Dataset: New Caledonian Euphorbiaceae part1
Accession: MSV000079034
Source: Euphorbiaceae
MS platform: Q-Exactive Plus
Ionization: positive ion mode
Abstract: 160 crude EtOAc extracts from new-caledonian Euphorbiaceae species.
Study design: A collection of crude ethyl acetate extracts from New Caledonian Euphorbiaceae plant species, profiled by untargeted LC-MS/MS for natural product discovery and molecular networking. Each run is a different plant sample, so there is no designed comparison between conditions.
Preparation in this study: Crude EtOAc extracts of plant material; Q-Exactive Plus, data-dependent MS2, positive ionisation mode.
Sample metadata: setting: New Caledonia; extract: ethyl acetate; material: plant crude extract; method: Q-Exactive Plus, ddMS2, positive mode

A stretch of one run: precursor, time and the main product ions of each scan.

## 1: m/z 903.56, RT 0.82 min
546.2210 999
545.2180 533
547.2228 401
530.2266 261
574.2153 253
500.2169 243
519.2369 240
518.2263 215
529.2222 195
460.2253 186
531.2358 165
499.2130 158
517.2223 144
492.2532 144
575.2152 138
573.2123 124
606.2366 113
607.2493 111

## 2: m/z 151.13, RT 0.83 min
61.0113 999
120.9406 417
146.9816 381
151.1311 336
128.9711 266
135.9276 211
72.9376 194
69.9345 188
138.9510 186
109.0151 180
70.9423 90
90.9481 80
102.9303 68
105.9172 63
108.0167 61
132.1018 48
117.9173 42
135.1040 41

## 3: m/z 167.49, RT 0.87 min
134.9198 999
79.0217 569
152.9303 336
78.0139 290
61.0113 207
157.0109 203
116.9094 186
150.9510 178
62.9906 166
90.9481 163
134.9560 113
71.9299 106
115.9841 99
114.9864 99
62.0191 96
72.9376 92
124.9898 80
117.9597 77

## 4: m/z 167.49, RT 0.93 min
134.9198 999
79.0217 577
157.0109 378
152.9303 331
78.0139 319
61.0113 262
116.9093 175
90.9481 172
150.9511 163
62.9906 138
71.9299 112
134.9559 106
72.9376 99
114.9863 75
62.0192 71
143.9671 71
139.0002 54
141.0162 54

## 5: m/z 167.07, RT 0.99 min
167.0702 999
134.9198 801
157.0109 450
79.0217 404
152.9303 300
61.0113 203
78.0139 201
90.9481 140
142.9669 138
116.9094 121
62.9906 103
150.9512 101
71.9300 89
143.9674 81
141.0160 79
134.9557 73
72.9376 72
139.0001 69

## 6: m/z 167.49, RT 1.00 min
134.9198 999
79.0218 517
157.0110 490
152.9303 376
61.0113 265
78.0139 237
90.9481 202
116.9094 192
150.9511 152
62.9906 124
71.9299 119
72.9376 108
141.0163 76
143.9670 75
139.0003 74
123.0442 71
89.9401 71
134.9559 68

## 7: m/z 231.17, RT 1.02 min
114.0915 999
85.9801 229
131.1179 214
213.1595 113
214.1442 68
115.0949 53
55.0549 52
101.0600 46
83.0496 26
96.0815 22

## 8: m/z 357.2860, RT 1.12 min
227.1753 999
114.0915 899
244.2019 566
357.2857 468
131.1179 318
340.2586 314
209.1647 227
96.0811 146
339.2750 112
322.2484 111
228.1787 84
226.1914 80
113.1075 44
341.2619 43
115.0949 42
245.2052 35
69.0705 25
210.1481 21

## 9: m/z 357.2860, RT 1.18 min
114.0915 999
227.1752 991
244.2018 588
357.2856 574
340.2587 472
131.1178 239
209.1643 215
61.0112 132
96.0813 122
339.2761 121
228.1781 92
322.2482 62
113.1075 57
69.0701 55
226.1904 48
341.2630 47
268.8876 44
115.0950 37

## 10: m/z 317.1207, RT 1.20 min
317.1206 999
64.0857 345
64.0820 133
114.0917 39

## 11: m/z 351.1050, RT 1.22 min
351.1047 999
273.9258 126
79.0216 79
263.9418 51
246.9399 29
62.0191 23
228.9284 17
61.0112 13
94.0878 13
57.0348 12
73.9798 10

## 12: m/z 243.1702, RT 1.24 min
114.0915 999
85.0652 345
113.0599 260
131.1178 135
115.0949 47
140.0466 44
181.0491 43
155.0700 37
208.1333 29
84.9602 26
67.0548 22

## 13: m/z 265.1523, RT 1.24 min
265.1520 999
142.9503 104
61.0113 31
79.0216 18
186.9403 18
62.0189 15
205.9268 15
204.9650 15
204.9485 10
226.8913 9
220.9691 8
132.9299 7
131.0860 7
141.0984 7
77.9740 6

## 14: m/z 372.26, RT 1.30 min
89.0600 999
133.0854 331
294.9548 268
210.0473 210
209.0442 178
223.8911 56
355.3287 55
355.2238 48
120.9497 48
272.1913 48

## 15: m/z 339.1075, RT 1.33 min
177.0545 999
145.0282 343
97.0288 153
178.0580 75
69.0341 73
85.0288 65

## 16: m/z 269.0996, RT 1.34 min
269.0993 999
245.0102 307
62.0191 172
177.0546 133
209.9648 88
146.9461 86
246.0138 50
208.9548 44
167.0703 44
226.9995 36
63.0268 36
61.0112 35
142.9999 35
254.9402 30
221.8835 28
162.9509 28
263.0208 25
227.9703 22

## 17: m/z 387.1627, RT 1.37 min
387.1625 999
225.1104 15
286.7829 9
179.0764 8

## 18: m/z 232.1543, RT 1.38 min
114.0915 999
214.1436 267
132.1019 203
91.0546 101
55.0549 56
101.0601 54
96.0812 48
105.0338 46
69.0705 44
81.0339 43
115.0950 42
115.0757 36
215.1466 29
97.0651 25
197.0598 21

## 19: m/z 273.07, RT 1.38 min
151.9589 999
195.9487 848
105.9174 554
133.9484 521
79.0218 441
90.9480 380
62.0191 350
273.0733 337
135.9276 331
61.0114 302
117.9172 281
165.9381 235
213.9589 225
118.9248 224
72.9377 184
153.9375 169
55.9350 165
114.0914 142

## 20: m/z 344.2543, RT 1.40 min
114.0915 999
227.1752 367
131.1179 181
326.2438 153
244.2018 135
228.1593 114
327.2258 106
89.0601 69
96.0811 60
115.0950 41
214.1435 30
133.0859 20

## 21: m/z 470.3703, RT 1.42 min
114.0915 999
227.1753 849
357.2859 568
470.3702 545
244.2019 503
340.2589 424
209.1647 417
322.2488 330
453.3437 283
96.0811 210
452.3596 203
131.1178 202
226.1912 200
339.2755 145
228.1595 137
358.2882 87
113.1073 83
228.1793 71

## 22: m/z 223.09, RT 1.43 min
62.0191 999
223.0940 195
71.9298 131
90.9481 91
55.9351 90
118.9251 87
72.9376 79
61.0113 78
155.9747 75
136.9349 66
150.9510 65
151.9584 64
105.9174 63
134.9561 60
196.9568 52
177.9562 51
178.9462 50
87.9068 38

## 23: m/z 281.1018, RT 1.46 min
81.0340 999
221.0805 663
204.0781 322
263.0912 273
220.0728 272
191.0702 267
234.0886 211
206.0573 187
235.0961 184
219.0651 183
181.0859 154
192.0777 151
178.0626 141
195.1016 130
55.0186 124
209.0804 116
248.0675 107
250.0826 105

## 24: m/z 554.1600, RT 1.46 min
245.0420 999
331.0998 381
246.0455 202
332.1028 82
230.0187 29
554.1566 28

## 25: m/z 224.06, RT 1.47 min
224.0634 999
208.0365 891
190.0260 715
163.0389 492
62.0191 463
107.0494 272
209.0399 201
191.0297 182
165.0066 154
162.0312 137
135.0440 133
207.0287 131
164.0423 93
195.0651 79
179.0339 75
71.9299 65
90.9481 45
118.9250 43

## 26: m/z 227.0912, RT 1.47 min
167.0702 999
178.0624 720
209.0807 317
166.0624 243
139.0753 213
181.0860 203
195.0654 139
152.0468 107
137.0599 87
183.0647 85
155.0705 83
163.0384 83
167.0035 80
179.0667 76
109.0652 72
196.0726 65
168.0739 59
135.0441 52

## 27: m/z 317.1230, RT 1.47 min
197.0808 999
194.0575 532
182.0572 287
167.0705 194
209.0805 99
235.0965 84
102.0917 83
181.0863 77
185.0796 65
79.0214 63
178.0622 62
263.0918 58
134.1617 50
107.0581 48

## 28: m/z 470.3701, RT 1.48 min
114.0914 999
227.1752 810
470.3691 547
357.2862 515
340.2589 499
244.2023 452
209.1647 421
322.2502 311
96.0810 259
452.3589 226
131.1177 204
64.9966 202
453.3449 196
226.1910 171
339.2747 147
228.1798 60
228.1585 60
358.2900 50

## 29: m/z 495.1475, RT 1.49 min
495.1472 999
185.0805 112
453.1372 80
209.0800 14
102.0927 12
455.1410 12
302.7956 11
98.9232 11

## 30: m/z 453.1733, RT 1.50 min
453.1728 999
63.8979 295
395.1309 122
305.6649 20
137.0010 17

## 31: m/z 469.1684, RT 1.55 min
232.0704 999
469.1680 554
185.0419 234
259.0781 180
438.1503 151
113.0210 147
233.0748 136
439.1573 121
201.0364 91
95.0108 88
275.0881 78
203.0529 76
112.0134 65
84.0186 52
96.0185 51
83.0108 47
217.0476 44
114.0919 26

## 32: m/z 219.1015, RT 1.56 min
189.0909 999
174.0674 514
201.0910 440
219.1012 417
159.0804 316
131.0856 313
192.9621 254
157.0650 176
141.0696 165
169.0643 159
129.0701 159
159.0062 145
134.9562 140
175.0746 134
186.0668 123
150.9510 119
157.0109 117
190.0946 106

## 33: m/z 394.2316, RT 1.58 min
394.2313 999
266.1837 297
267.1864 24
377.2055 14
376.2199 10

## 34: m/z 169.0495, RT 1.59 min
141.0545 999
169.0494 395
109.0286 311
126.0313 190
99.0443 149
134.9198 143
111.0443 85
61.0113 65
142.0576 60
81.0340 55
109.0651 41
152.9302 38
79.0216 38
71.0497 36
150.9509 36
155.0334 34
81.0702 33
93.0337 31

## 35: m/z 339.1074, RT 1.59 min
177.0545 999
145.0283 431
81.0340 116
178.0577 64
109.0287 63
85.0288 56
69.0341 41
117.0336 23
146.0316 21
99.0444 21

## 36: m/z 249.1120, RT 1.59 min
249.1118 999
159.0804 810
187.0753 549
131.0855 328
204.0780 323
189.0907 309
231.1014 255
161.0962 248
129.0698 196
171.0803 181
157.0647 158
216.0777 125
199.0749 123
143.0853 105
145.0645 79
205.0840 73
160.0837 66
221.1172 61

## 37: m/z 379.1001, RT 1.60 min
379.0994 999
207.0659 490
65.0963 390
181.0489 247
217.0469 184
133.0477 133
346.1275 132

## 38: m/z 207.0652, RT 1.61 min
119.0493 999
147.0440 904
175.0389 880
91.0546 411
207.0647 165
157.0395 129
184.9691 118
179.0704 106
163.1119 82
119.0860 79
176.0424 76
148.0469 61
192.0415 52
120.0526 47
85.0288 45
123.1169 45
161.0960 40
105.0702 38

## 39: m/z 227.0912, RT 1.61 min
181.0493 999
73.0289 446
140.0467 446
155.0701 380
209.0806 161
123.0441 97
182.0527 82
55.0185 71
114.0915 41
167.0702 36
167.0041 31
179.0706 29
156.0741 29
95.0494 25
227.0912 24

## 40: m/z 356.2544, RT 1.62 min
114.0915 999
208.1331 187
227.1751 131
131.1178 110
85.0652 108
113.0599 98
96.0811 63
244.2014 52
190.1225 51
115.0947 35
113.1076 29
207.1493 26
226.1911 25

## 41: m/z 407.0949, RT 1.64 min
245.0419 999
407.0946 147
230.0182 101
185.0421 49
349.1808 45
246.0444 36
116.0403 25
144.1781 22
63.0023 22
352.6755 22

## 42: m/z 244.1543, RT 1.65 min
114.0915 999
85.0652 695
113.0599 470
132.1019 165
115.0949 52
86.0685 30

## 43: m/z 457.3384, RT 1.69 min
114.0915 999
227.1750 410
228.1591 220
244.2017 162
439.3276 161
340.2586 143
131.1175 108
327.2273 100
357.2856 99
96.0812 97
440.3104 84
209.1648 76
226.1927 71
341.2455 48
115.0953 37
195.1493 20
177.0547 20

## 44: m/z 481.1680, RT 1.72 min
481.1692 999
331.1009 144
214.1440 70
278.7887 69
231.0307 68
88.9985 60
224.0424 60
50.9772 58
180.0806 55

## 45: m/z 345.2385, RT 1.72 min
114.0915 999
228.1592 554
327.2277 255
137.0596 177
245.1858 140
132.1018 126
227.1753 81
96.0811 54
229.1627 46
328.2302 40
101.0599 36
115.0952 34
115.0757 31
69.0705 30

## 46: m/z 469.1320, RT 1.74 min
317.0844 999
469.1307 984
64.0339 493
175.0363 192
183.0647 179
155.0702 159
123.0442 125
337.0901 52
208.0725 49
85.0286 44
95.0495 38
229.0697 37
181.0504 35
185.0422 33
266.0687 31
110.9274 29

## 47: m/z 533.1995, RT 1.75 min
533.1993 999
366.1291 299
365.1215 56
337.1273 49
213.0924 32
87.9733 28

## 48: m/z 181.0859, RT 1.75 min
181.0857 999
135.0803 471
163.0752 375
99.0443 314
95.0494 297
84.9601 245
152.9516 185
93.0703 158
121.0651 150
157.0107 145
107.0857 130
153.0910 126
174.9850 114
171.0652 110
148.0516 109
121.1010 96
111.0808 94
61.0112 79

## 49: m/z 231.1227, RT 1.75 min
83.0860 999
111.0806 389
175.0964 182
55.0549 171
157.0857 171
69.0704 157
57.0342 149
139.0752 70
129.0911 62
231.1230 45
93.0703 43
84.0892 43
55.0186 24
95.0859 23
121.0650 21

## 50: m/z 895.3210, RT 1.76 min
895.3193 999
445.1834 476
473.1264 266
691.2588 207
189.0522 147
649.2416 115
444.1753 113
751.2670 101
329.0839 62
474.1261 45
446.1862 41
269.0620 32
595.1055 32
576.2870 31
339.0842 27
343.0086 26
378.0605 24

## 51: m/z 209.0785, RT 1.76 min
209.0785 999
203.9382 814
185.9277 223
185.9638 187
121.0649 122
149.0598 114
186.9282 113
177.0545 105
167.9537 87
134.9198 79
149.0958 42
93.0703 40
131.0854 36
123.0799 33
163.1114 33
107.0858 31
152.9306 31
204.9390 29

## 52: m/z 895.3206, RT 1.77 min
895.3199 999
445.1829 741
473.1257 347
189.0521 293
329.0863 219
691.2491 219
446.1860 213
444.1763 91
751.2787 81
474.1290 76
752.2775 73
401.0766 62
102.0725 59
447.0033 57
146.8646 56
93.0096 55
211.0714 51

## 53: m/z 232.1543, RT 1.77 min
196.1331 999
83.0860 610
214.1438 592
62.0606 319
111.0805 270
69.0703 202
55.0548 198
125.0962 104
174.1275 100
203.9379 94
97.1017 79
157.0858 61
95.0857 59
57.0343 56
107.0868 56
145.1012 54
84.0893 53
124.1126 52

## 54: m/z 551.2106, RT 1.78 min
205.0470 999
293.0989 574
307.1152 424
250.0810 247
520.3444 209
263.0889 182
189.0522 82
551.2045 76
489.2498 44
89.0601 43
323.1076 42
357.3400 36
349.9919 35

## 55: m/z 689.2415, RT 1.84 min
205.0469 999
429.1516 212
415.1359 164
279.0834 127
689.2405 43
266.0758 39
218.0551 39
206.0506 37
249.0736 31
416.1405 24
265.0682 22
430.1542 22

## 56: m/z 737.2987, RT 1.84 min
513.1575 999
737.2996 509
451.1571 487
453.1364 356
514.1615 131
369.1153 129
411.1248 110
495.1463 98
452.1592 57
433.1470 35
454.1394 26

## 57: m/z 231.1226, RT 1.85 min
83.0860 999
111.0806 386
157.0858 170
175.0964 165
69.0704 149
55.0549 149
57.0342 131
139.0751 61
231.1221 58
129.0911 55
84.0893 51
95.0858 41
93.0702 38
121.0648 33
55.0185 23
67.0548 23
87.0808 22
112.0839 22

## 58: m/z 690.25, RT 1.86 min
205.0470 999
206.0504 160
415.1361 158
429.1520 155
279.0834 117
430.1567 69
416.1390 48
218.0547 31
266.0754 29
249.0731 23
232.0705 22
280.0865 20

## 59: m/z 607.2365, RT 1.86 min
445.1831 999
189.0520 543
607.2357 276
444.1753 167
446.1860 133
190.0585 81
429.1528 53
430.1584 26
185.0414 23

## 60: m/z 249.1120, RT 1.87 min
249.1118 999
159.0803 728
187.0751 539
204.0779 338
131.0855 315
189.0908 286
161.0959 233
129.0699 230
231.1013 220
157.0647 174
171.0802 157
216.0777 134
199.0751 99
170.0722 83
143.0855 83
173.0594 82
169.0759 75
221.1169 73
